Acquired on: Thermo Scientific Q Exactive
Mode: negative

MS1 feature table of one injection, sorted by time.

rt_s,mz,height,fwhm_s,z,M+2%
1034,580.905,1.4e5,8,-,-
1034,481.953,1.1e5,4,-,-
1034,507.927,1.1e5,6,-,-
1035,140.992,3.9e5,12,-,-
1035,606.942,3.5e5,5,-,-
1035,98.975,3.1e5,4,-,-
1035,495.946,3.1e5,8,-,-
1035,435.952,2.8e5,10,-,-
1035,636.463,1.6e5,4,-,-
1035,520.973,1.4e5,5,-,-
1035,140.910,1.3e5,22,-,-
1035,328.793,1.3e5,10,-,-
1035,712.963,3.4e5,11,-,-
1035,180.931,3.3e5,21,-,-
1035,662.908,2.6e5,12,-,-
1035,486.007,2.6e5,15,-,-
1035,528.932,2.5e5,10,-,-
1035,610.935,2.4e5,12,-,-
1035,569.934,2.1e5,10,-,-
1035,794.966,2.1e5,8,-,-
1035,180.038,1.7e5,11,-,-
1035,283.961,1.7e5,13,-,-
1035,568.010,1.6e5,13,-,-
1035,736.924,1.3e5,11,-,-
1035,908.917,1.3e5,3,-,-
1035,487.001,1.2e5,10,-,-
1035,802.896,1.2e5,3,-,-
1035,213.086,1.2e5,12,-,-
1035,533.977,9.1e4,13,-,-
1036,346.011,2.9e5,14,-,-
1036,442.964,2.9e5,9,-,-
1036,248.985,2.5e5,15,-,-
1036,744.911,2.0e5,7,-,-
1036,454.945,1.8e5,11,-,-
1036,551.974,1.5e5,3,-,-
1036,138.988,1.5e5,13,-,-
1036,717.043,1.2e5,2,-,-
1036,517.452,1.7e5,8,-,-
1036,532.954,1.7e5,10,-,-
1036,203.033,1.6e5,6,-,-
